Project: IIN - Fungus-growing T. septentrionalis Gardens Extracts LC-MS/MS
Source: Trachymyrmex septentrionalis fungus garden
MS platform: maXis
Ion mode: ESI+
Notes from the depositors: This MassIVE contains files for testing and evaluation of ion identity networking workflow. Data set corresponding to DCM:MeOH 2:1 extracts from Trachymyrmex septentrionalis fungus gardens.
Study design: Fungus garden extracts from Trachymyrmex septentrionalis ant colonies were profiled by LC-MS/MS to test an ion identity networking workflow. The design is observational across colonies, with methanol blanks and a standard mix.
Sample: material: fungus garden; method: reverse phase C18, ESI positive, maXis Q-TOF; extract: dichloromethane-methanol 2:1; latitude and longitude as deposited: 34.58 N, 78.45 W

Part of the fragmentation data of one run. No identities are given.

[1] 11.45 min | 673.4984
S 50-100%: [605.511]
M 10-50%: [606.518 / 607.504]
W 0-10%: [288.159 / 289.265 / 376.199 / 386.342 / 408.424 / 451.725 / 585.005 / 587.535 / 601.638 / 608.518 / 613.592]

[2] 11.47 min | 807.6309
S 50-100%: [807.631]
W 0-10%: [198.974 / 211.014 / 236.908 / 264.880 / 287.988 / 302.052 / 423.131 / 424.986 / 457.250 / 507.112 / 584.104 / 588.555 / 591.410]

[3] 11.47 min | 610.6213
S 50-100%: [282.279 / 310.309]
M 10-50%: [281.294 / 283.286 / 299.314 / 300.307 / 309.323 / 311.318 / 327.334 / 328.343 / 609.091]
W 0-10%: [273.134 / 566.592 / 608.750]

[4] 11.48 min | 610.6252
S 50-100%: [282.282 / 310.311]
M 10-50%: [174.012 / 280.144 / 281.291 / 299.304 / 300.307 / 311.322 / 327.340 / 328.325 / 538.951 / 565.557 / 608.775 / 609.081]

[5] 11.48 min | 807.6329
S 50-100%: [807.631]
M 10-50%: [173.080 / 183.110 / 409.758 / 442.256 / 587.548]
W 0-10%: [198.977 / 360.312 / 446.271 / 450.984 / 507.881 / 771.602 / 804.549 / 805.526]

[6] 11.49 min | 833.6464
S 50-100%: [833.653]
W 0-10%: [144.999 / 280.057 / 282.032 / 382.988 / 588.565 / 601.477 / 605.485 / 649.368 / 720.985 / 742.508 / 777.546 / 813.531 / 831.717]

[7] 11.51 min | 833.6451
S 50-100%: [833.644]
W 0-10%: [198.980 / 291.158 / 382.981 / 497.023 / 567.184 / 581.250 / 695.223 / 703.342 / 734.395 / 767.552 / 817.072 / 831.097 / 831.618]

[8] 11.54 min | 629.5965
S 50-100%: [158.984 / 265.192 / 362.342 / 390.333 / 391.325 / 573.391]
M 10-50%: [162.022 / 257.100 / 334.350 / 395.172 / 541.241 / 561.358 / 621.395 / 627.587]

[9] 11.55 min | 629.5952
S 50-100%: [629.595]
M 10-50%: [231.091]
W 0-10%: [261.125 / 262.131 / 406.166 / 496.999 / 501.388 / 543.464 / 544.448 / 589.031 / 626.895 / 627.197 / 627.297 / 627.483]

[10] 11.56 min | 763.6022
S 50-100%: [763.605]
M 10-50%: [174.138 / 727.469 / 760.667]
W 0-10%: [158.965 / 226.953 / 286.256 / 293.228 / 309.274 / 425.060 / 629.332 / 629.641 / 717.929 / 761.581]

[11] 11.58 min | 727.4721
S 50-100%: [727.482]
M 10-50%: [115.968 / 222.978 / 303.217 / 322.977 / 428.753 / 459.349 / 564.417 / 587.545 / 685.414 / 685.454 / 723.625 / 725.140 / 725.813]

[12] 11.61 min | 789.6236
S 50-100%: [789.617]
M 10-50%: [749.979]
W 0-10%: [177.067 / 214.960 / 248.993 / 301.210 / 583.994 / 611.000 / 725.024 / 761.535 / 785.531 / 786.407 / 786.998 / 788.063]

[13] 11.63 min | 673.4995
S 50-100%: [605.515]
M 10-50%: [217.089 / 299.276 / 465.389 / 539.310 / 606.514 / 607.501 / 655.622 / 669.937]
W 0-10%: [465.279 / 563.440 / 656.527 / 670.438 / 671.639]

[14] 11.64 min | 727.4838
S 50-100%: [727.482]
M 10-50%: [219.178 / 245.091 / 346.304 / 685.451 / 686.439 / 724.834 / 725.468 / 725.500 / 725.823]
W 0-10%: [469.356 / 657.037 / 687.000 / 725.152]

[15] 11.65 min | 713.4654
S 50-100%: [713.468]
M 10-50%: [195.004]
W 0-10%: [105.070 / 158.966 / 163.109 / 199.994 / 236.075 / 267.073 / 280.278 / 368.997 / 406.188 / 644.484 / 644.544 / 711.706]

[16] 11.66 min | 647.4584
S 50-100%: [647.455]
M 10-50%: [182.061 / 203.173 / 205.081 / 255.055 / 274.048 / 291.129 / 347.171 / 421.163 / 441.255 / 441.289 / 560.458 / 644.420 / 644.986]

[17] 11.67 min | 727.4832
S 50-100%: [727.481]
M 10-50%: [685.446 / 686.444 / 687.450 / 725.447 / 725.494]
W 0-10%: [137.125 / 175.142 / 250.975 / 272.972 / 356.296 / 423.017 / 722.717 / 724.828]

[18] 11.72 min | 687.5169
S 50-100%: [619.522]
M 10-50%: [234.926 / 251.040 / 292.217 / 433.000 / 564.514 / 619.428 / 620.529 / 668.010 / 685.437]
W 0-10%: [327.068 / 580.918 / 644.550 / 685.477]

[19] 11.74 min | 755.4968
S 50-100%: [619.529 / 713.486]
M 10-50%: [125.079 / 158.964 / 221.084 / 255.002 / 281.050 / 503.114 / 539.000 / 620.529 / 710.401 / 711.373 / 714.463 / 715.449]

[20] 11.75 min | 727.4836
S 50-100%: [727.482]
W 0-10%: [180.177 / 259.232 / 320.299 / 568.010 / 619.380 / 619.534 / 644.509 / 685.403 / 685.434 / 686.470 / 687.456 / 725.154 / 725.462]

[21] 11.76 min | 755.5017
S 50-100%: [619.533 / 620.530 / 713.472]
M 10-50%: [101.114 / 156.988 / 158.963 / 167.050 / 223.059 / 230.991 / 240.083 / 328.066 / 359.024 / 713.366 / 714.463]

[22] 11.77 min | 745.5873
S 50-100%: [745.595]
M 10-50%: [619.531 / 709.386]
W 0-10%: [195.001 / 215.046 / 261.224 / 325.219 / 434.986 / 463.223 / 475.251 / 536.008 / 676.552 / 678.552 / 703.471]

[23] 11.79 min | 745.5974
S 50-100%: [745.592]
M 10-50%: [195.008 / 237.106 / 299.120 / 401.201 / 619.530 / 620.511 / 739.508 / 742.432 / 743.587]
W 0-10%: [325.170 / 471.839 / 479.295 / 633.560]

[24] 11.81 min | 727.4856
S 50-100%: [727.485]
W 0-10%: [158.962 / 284.967 / 448.245 / 620.515 / 644.302 / 684.991 / 686.426 / 724.820 / 724.866 / 725.176 / 725.466 / 725.506 / 725.824]

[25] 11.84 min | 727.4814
S 50-100%: [727.482]
W 0-10%: [106.962 / 167.993 / 226.950 / 450.244 / 475.272 / 565.498 / 621.009 / 641.045 / 685.463 / 725.179 / 725.429 / 725.499 / 725.831]

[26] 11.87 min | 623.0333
S 50-100%: [540.011 / 623.033]
M 10-50%: [170.955 / 272.975 / 282.975 / 338.371 / 353.948 / 414.959 / 415.975 / 455.990 / 477.986 / 558.020 / 579.456 / 619.389]

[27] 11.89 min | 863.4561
S 50-100%: [727.489]
M 10-50%: [148.917 / 621.348 / 726.465 / 727.389 / 728.490 / 729.488 / 795.335]
W 0-10%: [298.961 / 384.250 / 429.285 / 566.255 / 859.598 / 861.637]

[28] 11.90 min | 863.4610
S 50-100%: [727.478]
M 10-50%: [156.113 / 245.133 / 351.017 / 438.923 / 440.234 / 441.108 / 467.125 / 540.350 / 568.215 / 576.213 / 728.477 / 729.568 / 775.554]

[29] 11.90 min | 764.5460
S 50-100%: [727.486]
M 10-50%: [165.010 / 294.937 / 299.158 / 374.350 / 453.218 / 579.333 / 579.370 / 581.379 / 684.045 / 705.512 / 706.503 / 715.509 / 727.704]

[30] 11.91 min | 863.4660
S 50-100%: [727.483]
M 10-50%: [160.970 / 349.094 / 727.592 / 727.661 / 728.240 / 728.477 / 729.488 / 860.684]
W 0-10%: [339.305 / 478.242 / 728.785 / 796.343 / 861.188]

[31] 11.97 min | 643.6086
S 50-100%: [643.604]
M 10-50%: [114.052 / 172.037 / 337.354 / 640.601]
W 0-10%: [198.022 / 219.059 / 247.166 / 319.011 / 327.224 / 459.939 / 603.504 / 640.908 / 641.373]

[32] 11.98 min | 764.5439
S 50-100%: [705.505 / 727.487]
M 10-50%: [196.974 / 327.068 / 453.216 / 579.353 / 580.395 / 706.494 / 707.487 / 728.488]
W 0-10%: [119.946 / 210.056 / 291.111 / 342.212]

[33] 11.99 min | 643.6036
S 50-100%: [101.070 / 237.999 / 309.303 / 377.081 / 385.075 / 630.734 / 640.384 / 640.710]
M 10-50%: [335.027 / 386.303 / 488.811 / 492.132 / 601.000 / 641.934]

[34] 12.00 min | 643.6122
S 50-100%: [643.608]
M 10-50%: [109.102]
W 0-10%: [172.970 / 178.084 / 233.080 / 384.324 / 403.315 / 507.016 / 539.412 / 570.410 / 621.973 / 640.405 / 640.917 / 641.896]

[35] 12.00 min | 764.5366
S 50-100%: [727.472]
M 10-50%: [251.020 / 579.353 / 579.416 / 587.310 / 705.490 / 706.494 / 707.492 / 727.421]
W 0-10%: [151.089 / 226.952 / 248.115 / 706.397 / 762.518]

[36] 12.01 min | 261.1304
S 50-100%: [261.132]
M 10-50%: [115.048 / 185.093 / 202.870]
W 0-10%: [148.090 / 162.980 / 177.113 / 184.094 / 199.095 / 203.029 / 233.894]

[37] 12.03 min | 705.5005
S 50-100%: [453.217 / 579.360 / 705.508]
M 10-50%: [170.965 / 215.058 / 327.082 / 423.203 / 519.018 / 565.223 / 565.336 / 579.451 / 580.352 / 702.552 / 703.316]

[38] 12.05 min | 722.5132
S 50-100%: [404.390 / 453.201 / 453.227 / 640.993 / 705.479 / 705.518 / 706.492 / 706.539]
M 10-50%: [162.040 / 453.279 / 579.392 / 707.586 / 719.818 / 720.575]

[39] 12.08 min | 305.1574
S 50-100%: [100.061 / 144.989 / 163.090 / 164.105 / 289.245 / 303.156]

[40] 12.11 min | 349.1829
S 50-100%: [349.179]
M 10-50%: [119.080 / 212.945]
W 0-10%: [137.168 / 202.952 / 255.116 / 302.257 / 347.171 / 347.252]

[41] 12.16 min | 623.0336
S 50-100%: [540.009 / 623.032]
M 10-50%: [269.931 / 393.970 / 413.977 / 455.987 / 475.991 / 478.000 / 541.007 / 558.010]
W 0-10%: [125.996 / 351.961 / 373.959 / 395.975]

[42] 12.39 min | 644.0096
S 50-100%: [644.004]
M 10-50%: [110.109 / 115.091 / 149.934 / 165.982 / 257.052 / 272.954 / 321.024 / 363.801 / 386.788 / 498.738 / 519.760 / 544.764 / 624.107]

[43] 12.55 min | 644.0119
S 50-100%: [644.009]
M 10-50%: [175.978 / 250.934]
W 0-10%: [229.920 / 264.870 / 274.811 / 282.884 / 331.838 / 448.313 / 465.376 / 508.926 / 541.308 / 582.043 / 624.031]

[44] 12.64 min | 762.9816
S 50-100%: [602.017 / 677.960 / 695.978 / 721.955 / 739.967]
M 10-50%: [140.105 / 540.014 / 544.031 / 603.037 / 622.027 / 701.950 / 705.984 / 719.965 / 722.939]

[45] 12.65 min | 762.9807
S 50-100%: [602.017 / 677.957 / 695.959 / 721.947]
M 10-50%: [163.983 / 477.972 / 540.003 / 655.949 / 675.982 / 678.937 / 678.980 / 705.992 / 722.958 / 739.983]

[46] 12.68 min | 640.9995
S 50-100%: [602.023 / 622.035]
M 10-50%: [214.928 / 284.952 / 359.792 / 390.804 / 415.970 / 430.500 / 478.010 / 495.699 / 540.017 / 551.771 / 599.797 / 601.980]

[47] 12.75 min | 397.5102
S 50-100%: [115.960]
M 10-50%: [131.974 / 133.970 / 151.981 / 157.974 / 177.974 / 277.971 / 286.971 / 298.977 / 318.985 / 328.983 / 337.983 / 338.989 / 349.995]

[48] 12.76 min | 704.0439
S 50-100%: [644.016]
M 10-50%: [280.898 / 341.352 / 362.777 / 434.447 / 435.286 / 465.813 / 540.007 / 559.805 / 602.006 / 619.907 / 622.007 / 628.317 / 637.982]

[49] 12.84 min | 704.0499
S 50-100%: [644.001]
M 10-50%: [220.910 / 239.014 / 259.903 / 289.963 / 315.194 / 387.744 / 490.011 / 540.015 / 574.455 / 602.026 / 609.563 / 622.040 / 645.005]

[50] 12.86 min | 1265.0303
S 50-100%: [644.015]
M 10-50%: [622.024 / 644.957]
W 0-10%: [370.828 / 467.082 / 570.794 / 595.087 / 623.027 / 626.710 / 645.019 / 711.939 / 893.824 / 957.450 / 1030.319]

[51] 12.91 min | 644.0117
S 50-100%: [644.017]
M 10-50%: [248.986 / 293.351 / 312.930 / 335.032 / 381.716 / 412.829 / 475.981 / 521.998 / 541.999 / 602.026 / 604.003 / 622.056 / 639.972]

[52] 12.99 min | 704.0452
S 50-100%: [644.014]
M 10-50%: [602.021 / 645.014 / 685.975]
W 0-10%: [264.863 / 382.849 / 434.861 / 499.838 / 521.192 / 535.969 / 539.999 / 572.945 / 601.945 / 602.636]

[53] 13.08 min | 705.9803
S 50-100%: [644.013]
M 10-50%: [504.781 / 551.334 / 556.814 / 602.015 / 602.054 / 602.120 / 622.032 / 645.014 / 705.977]
W 0-10%: [283.027 / 581.996 / 603.026 / 685.965]

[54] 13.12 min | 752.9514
S 50-100%: [711.921 / 729.933]
M 10-50%: [188.945 / 477.984 / 539.993 / 540.014 / 562.000 / 582.023 / 602.019 / 603.016 / 622.023 / 691.904 / 705.956 / 731.925]

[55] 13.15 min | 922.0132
S 50-100%: [922.012]
M 10-50%: [260.918 / 338.853 / 438.207 / 540.016 / 622.033 / 711.880]
W 0-10%: [360.002 / 534.722 / 567.624 / 645.034 / 662.543 / 677.965 / 728.010]

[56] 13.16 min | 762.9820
S 50-100%: [677.966]
M 10-50%: [439.838 / 540.007 / 602.027 / 603.012 / 675.971 / 678.969 / 695.986 / 705.983 / 721.955 / 739.972]
W 0-10%: [644.025 / 653.955 / 696.980]

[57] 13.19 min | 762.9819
S 50-100%: [677.958 / 695.971]
M 10-50%: [476.006 / 477.999 / 485.901 / 540.002 / 602.021 / 675.966 / 678.951 / 705.997 / 721.964 / 722.119 / 722.960 / 739.965]

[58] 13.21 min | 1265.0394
S 50-100%: [644.012]
M 10-50%: [446.982 / 463.778 / 645.010]
W 0-10%: [315.172 / 508.758 / 621.973 / 638.564 / 664.878 / 854.786 / 895.476 / 1032.204 / 1142.674 / 1182.799]

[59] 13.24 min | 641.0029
S 50-100%: [602.015]
M 10-50%: [248.990 / 258.982 / 272.938 / 460.717 / 485.460 / 517.984 / 582.025 / 603.020 / 605.033 / 619.966 / 622.046 / 624.264 / 641.004]

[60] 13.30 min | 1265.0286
S 50-100%: [644.012]
M 10-50%: [567.765 / 612.658 / 622.027 / 644.914 / 646.032 / 680.568]
W 0-10%: [413.264 / 484.733 / 645.055 / 679.000 / 1061.696 / 1063.449 / 1068.526]
